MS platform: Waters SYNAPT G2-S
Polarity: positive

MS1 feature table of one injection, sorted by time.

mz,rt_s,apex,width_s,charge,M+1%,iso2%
389.231,425,5.9e3,12,-,-,-
711.447,425,5.3e3,12,-,-,-
623.395,425,4.5e3,12,-,-,-
755.473,425,4.3e3,12,-,-,-
261.109,428,1.9e4,20,1,16,-
499.296,428,8.5e3,17,-,-,-
477.282,428,8.5e3,17,-,-,-
433.257,428,8.4e3,17,2,45,-
455.270,428,8.2e3,20,-,-,-
521.309,428,7.0e3,12,2,49,-
543.320,428,5.4e3,25,-,-,-
565.335,428,4.5e3,20,2,51,-
462.266,432,6.2e3,33,-,-,-
506.304,437,1.2e4,13,2,44,-
484.291,437,1.1e4,13,2,45,-
528.317,437,9.7e3,17,2,52,-
550.329,437,8.1e3,13,2,59,-
572.343,437,6.9e3,17,2,49,-
594.356,437,5.5e3,13,2,65,-
462.779,437,4.3e3,13,-,-,-
616.368,437,4.1e3,17,2,78,-
440.265,440,8.8e3,13,-,-,-
288.289,445,2.1e5,17,1,17,-
250.177,445,3.6e4,12,-,-,-
310.271,445,7.5e3,17,-,-,-
645.390,445,5.0e3,13,-,-,-
557.337,449,1.3e4,17,-,-,-
579.351,449,1.1e4,25,-,-,-
623.377,449,9.1e3,21,2,56,-
535.826,449,9.0e3,29,-,-,-
469.286,449,8.9e3,12,-,-,-
601.363,449,8.6e3,13,2,63,-
513.813,449,7.8e3,12,-,-,-
491.799,449,7.4e3,12,-,-,-
244.263,453,1.7e4,12,-,-,-
674.410,453,6.2e3,34,2,77,-
271.187,453,5.7e3,21,-,-,-
486.618,453,4.4e3,41,-,-,-
471.944,453,3.8e3,29,3,60,-
167.993,453,3.8e3,33,-,-,-
286.273,457,2.0e4,21,-,-,-
586.357,457,1.5e4,12,-,-,-
608.370,457,1.4e4,12,-,-,-
652.397,457,7.8e3,17,2,65,-
594.353,457,3.6e3,17,-,-,-
520.642,461,5.1e3,12,-,-,-
505.967,461,4.7e3,12,-,-,-
418.251,461,4.7e3,21,-,-,-
316.320,466,4.0e4,21,1,22,-
681.439,466,5.3e3,13,-,-,-
491.298,469,1.7e4,29,2,46,-
469.285,469,1.6e4,12,2,44,-
513.311,469,1.3e4,17,2,57,-
557.336,469,7.5e3,17,2,55,-
601.361,469,4.5e3,13,-,-,-
425.259,474,1.7e4,26,2,41,-
403.246,474,1.7e4,13,-,-,-
630.384,474,1.6e4,13,2,61,-
447.272,474,1.5e4,33,2,46,-
652.396,474,1.1e4,17,2,54,-
827.527,474,9.1e3,13,-,-,-
139.988,474,6.1e3,159,-,-,-
605.894,474,4.7e3,26,-,-,-
627.906,474,4.3e3,24,-,-,-
542.332,478,4.4e4,12,2,55,-
586.357,478,2.5e4,17,2,58,-
564.846,478,2.1e4,21,2,39,-
608.370,478,2.0e4,17,2,62,-
550.324,478,9.4e3,38,-,-,-
539.853,478,7.6e3,26,2,53,-
520.642,478,6.9e3,17,-,-,-
561.867,478,6.6e3,22,2,73,-
491.625,478,6.5e3,42,-,-,-
583.879,478,5.4e3,26,-,-,-
548.336,478,3.9e3,34,-,-,-
476.293,483,6.3e4,12,2,47,-
498.306,483,5.0e4,21,2,56,-
520.318,483,4.4e4,21,2,53,-
659.404,483,3.5e4,12,2,66,-
703.430,483,1.2e4,16,1,28,-
461.940,483,1.0e4,17,3,134,-
656.927,483,9.5e3,17,-,-,-
725.444,483,9.5e3,24,-,-,-
476.616,483,9.4e3,30,3,77,-
506.295,483,9.2e3,30,-,-,-
569.672,483,8.6e3,38,-,-,-
645.379,483,7.7e3,24,-,-,-
447.600,483,7.5e3,24,-,-,-
682.418,483,6.8e3,29,-,-,-
517.841,483,6.4e3,21,-,-,-
678.940,483,6.2e3,21,-,-,-
670.424,483,4.4e3,17,-,-,-
509.325,483,4.1e3,24,-,-,-
593.364,486,8.6e4,21,2,59,-
615.378,486,6.2e4,17,2,62,-
454.280,486,5.4e4,26,2,51,-
637.390,486,5.4e4,17,2,58,-
432.267,486,5.1e4,21,1,15,-
510.638,486,2.0e4,25,3,83,-
590.888,486,1.9e4,26,2,60,-
